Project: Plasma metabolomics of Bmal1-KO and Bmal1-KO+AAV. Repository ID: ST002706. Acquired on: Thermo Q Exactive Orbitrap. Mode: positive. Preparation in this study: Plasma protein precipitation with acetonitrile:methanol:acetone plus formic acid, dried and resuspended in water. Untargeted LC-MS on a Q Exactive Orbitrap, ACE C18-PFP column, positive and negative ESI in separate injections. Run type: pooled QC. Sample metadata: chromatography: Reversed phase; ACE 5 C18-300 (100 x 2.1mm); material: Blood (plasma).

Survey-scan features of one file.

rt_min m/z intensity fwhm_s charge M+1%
0.76 173.002 1.5e5 3 1 13
0.76 198.981 1.1e5 3 - -
0.76 478.982 9.1e4 3 - -
0.76 336.049 9.0e4 2 - -
0.76 241.011 7.6e4 2 - -
0.76 252.968 7.6e4 2 - -
0.76 80.948 4.6e4 5 - -
0.76 292.023 3.6e4 2 - -
0.76 89.071 3.5e4 6 - -
0.76 147.080 3.3e4 77 - -
0.76 515.003 3.0e4 1 - -
0.77 244.986 3.3e5 3 1 10
0.77 163.018 2.9e5 3 - -
0.77 207.007 2.0e5 3 - -
0.77 256.984 1.9e5 2 - -
0.77 269.005 1.4e5 3 - -
0.77 102.092 1.0e5 58 - -
0.77 176.927 6.3e4 3 - -
0.77 266.968 5.6e4 2 - -
0.77 348.050 5.5e4 2 - -
0.77 168.940 5.1e4 3 - -
0.77 115.095 4.2e4 14 - -
0.77 95.049 4.0e4 78 - -
0.77 195.174 3.9e4 16 - -
0.77 183.137 3.9e4 78 - -
0.77 238.974 3.7e4 2 - -
0.77 188.997 3.6e4 3 - -
0.77 136.074 3.4e4 12 - -
0.77 436.341 3.3e4 2 - -
0.77 213.221 3.1e4 78 - -
0.77 154.047 2.2e5 2 - -
0.77 166.943 1.8e5 3 - -
0.77 142.047 1.8e5 2 - -
0.77 135.102 1.0e5 11 - -
0.77 138.073 1.0e5 2 - -
0.77 129.055 9.4e4 5 - -
0.77 100.076 6.0e4 70 - -
0.77 158.154 5.3e4 14 - -
0.77 346.949 4.6e4 4 - -
0.77 281.921 3.5e4 2 - -
0.77 133.086 3.4e4 13 - -
0.77 144.110 3.3e4 29 - -
0.77 117.991 2.9e4 4 - -
0.77 152.938 2.8e4 4 - -
0.77 304.023 2.8e4 3 - -
0.78 74.061 1.7e5 4 - -
0.78 169.122 1.5e5 102 - -
0.78 122.060 5.7e4 15 - -
0.78 184.073 4.6e4 3 - -
0.78 125.132 4.3e4 80 - -
0.78 93.070 3.4e4 15 - -
0.78 149.940 2.1e5 5 - -
0.78 226.097 4.0e4 8 - -
0.78 133.065 3.2e4 78 - -
0.78 128.115 3.0e4 13 - -
0.78 163.075 8.0e4 13 - -
0.78 279.009 6.1e4 2 - -
0.78 176.952 4.5e4 5 - -
0.78 211.169 3.5e4 14 - -
0.78 297.019 3.3e4 2 - -
0.78 175.076 3.2e4 1 - -
0.78 211.096 3.0e4 14 - -
0.79 229.060 1.1e5 2 - -
0.79 174.953 8.3e4 5 - -
0.79 133.926 8.2e4 5 - -
0.79 176.072 7.9e4 1 - -
0.79 114.055 6.8e4 6 - -
0.79 327.007 6.2e4 82 - -
0.79 329.004 4.9e4 14 - -
0.79 167.055 4.3e4 13 - -
0.79 173.117 3.5e4 13 - -
0.79 165.055 3.2e4 3 - -
0.79 135.044 3.2e4 13 - -
0.79 213.148 3.1e4 66 - -
0.79 364.044 2.8e4 2 - -
0.79 129.127 1.8e5 347 - -
0.79 247.137 1.4e5 2 - -
0.79 203.052 1.2e5 3 - -
0.79 220.055 1.2e5 2 - -
0.79 199.042 1.1e5 3 - -
0.79 127.039 9.4e4 25 - -
0.79 184.063 6.6e4 2 - -
0.79 392.286 6.4e4 78 - -
0.79 119.045 6.1e4 2 - -
0.79 209.153 5.2e4 59 - -
0.79 181.122 5.1e4 71 - -
0.79 140.115 4.3e4 14 - -
0.79 151.058 4.1e4 2 - -
0.79 205.085 4.0e4 14 - -
0.79 218.110 3.7e4 27 - -
0.79 195.137 3.6e4 9 - -
0.79 109.029 3.1e4 6 - -
0.79 251.163 3.0e4 14 - -
0.79 158.052 3.0e4 1 - -
0.79 164.029 2.9e4 4 - -
0.79 146.081 2.9e4 6 - -
0.80 263.110 1.9e5 2 1 13
0.80 234.108 1.4e5 2 - -
0.80 187.079 9.6e4 2 - -
0.80 98.512 9.5e4 2 - -
0.80 291.950 8.5e4 3 - -
0.80 99.513 5.8e4 2 - -
0.80 219.966 3.3e4 1 - -
0.80 157.033 3.0e4 1 - -
0.80 183.500 3.0e4 1 - -
0.80 170.042 2.1e5 3 - -
0.80 84.045 1.6e5 2 - -
0.80 109.076 9.9e4 3 - -
0.80 128.107 5.1e4 79 - -
0.80 149.045 4.9e4 33 - -
0.80 124.047 4.5e4 79 - -
0.80 200.172 3.1e4 11 - -
0.80 168.113 2.7e5 2 - -
0.80 154.068 1.6e5 2 - -
0.80 194.092 1.3e5 2 - -
0.80 112.555 1.2e5 2 - -
0.80 224.102 1.1e5 2 - -
0.80 153.065 6.8e4 2 - -
0.80 167.977 6.1e4 35 - -
0.80 119.082 5.8e4 6 - -
0.80 169.158 3.9e4 78 - -
0.80 126.103 3.3e4 2 - -
0.80 124.039 3.3e4 13 - -
0.80 192.024 3.2e4 1 - -
0.80 151.148 2.8e4 12 - -
0.81 120.102 2.1e5 2 - -
0.81 258.109 3.7e4 2 - -
0.81 73.029 6.2e4 14 - -
0.81 145.035 3.4e4 29 - -
0.82 171.992 1.8e5 72 - -
0.82 223.187 7.3e4 3 - -
0.82 150.112 7.1e4 2 - -
0.82 138.986 5.7e4 32 - -
0.82 182.111 2.4e5 2 - -
0.82 118.061 2.4e5 2 - -
0.82 113.071 1.5e5 2 - -
0.82 141.109 1.5e5 4 - -
0.82 113.079 1.2e5 6 - -
0.82 133.097 1.2e5 3 - -
0.82 162.997 1.0e5 25 - -
0.82 177.099 8.5e4 3 - -
0.82 70.065 5.6e4 3 - -
0.82 166.053 5.3e4 2 - -
0.82 204.093 3.8e4 2 - -
0.82 165.110 3.1e4 2 - -
0.82 125.539 3.1e4 2 - -
0.82 125.078 2.8e4 3 - -
0.83 125.115 1.5e5 6 - -
0.83 167.074 8.6e4 2 - -
0.83 118.984 4.9e4 5 - -
0.83 199.205 4.7e4 79 - -
0.83 158.092 3.5e4 2 - -
0.83 126.955 3.3e4 61 - -
0.83 99.063 1.3e5 2 - -
0.83 155.125 4.4e4 4 - -
0.83 220.066 3.1e4 2 - -
0.83 436.341 3.0e4 8 - -
0.83 148.039 7.9e4 73 - -
0.83 137.096 6.3e4 81 - -
0.83 164.128 4.9e4 2 - -
0.83 125.960 4.3e4 9 - -
0.84 116.966 1.4e5 23 - -
0.84 107.951 9.8e4 32 - -
0.84 99.004 6.6e4 73 - -
0.84 126.998 4.0e4 28 - -
0.84 107.476 3.3e4 5 - -
0.84 103.087 3.2e4 26 - -
0.84 181.950 3.0e4 10 - -
0.84 140.981 3.7e4 33 - -
0.84 89.940 3.2e4 54 - -
0.85 110.079 9.6e4 2 - -
0.85 83.050 6.0e4 80 - -
0.85 93.037 5.7e4 78 - -
0.85 90.092 5.2e4 2 - -
0.85 114.073 4.1e4 12 - -
0.85 124.094 1.7e5 6 - -
0.85 126.052 1.1e5 3 - -
0.85 127.989 8.4e4 7 - -
0.85 142.961 4.1e4 4 - -
0.86 132.061 2.9e4 1 - -
0.88 100.040 4.3e4 80 - -
0.88 121.095 3.0e4 2 - -
0.88 127.080 3.2e5 9 - -
0.88 115.087 1.2e5 2 - -
0.89 146.996 4.3e4 2 - -
0.89 202.987 2.9e4 2 - -
0.89 89.523 3.6e4 3 - -
0.89 105.070 3.2e4 7 - -
0.90 91.028 7.3e4 10 - -
0.90 101.023 3.1e4 12 - -
0.90 122.079 1.1e5 2 - -
0.91 70.066 3.3e5 2 1 7
0.91 138.052 2.4e5 2 - -
0.91 117.068 8.6e4 2 - -
0.92 102.063 3.2e4 77 - -
0.92 104.107 2.9e5 4 1 5
0.92 156.042 1.6e5 3 1 15
0.93 83.022 9.9e4 7 - -
0.93 160.060 1.0e5 3 - -
0.94 173.051 9.9e4 3 - -
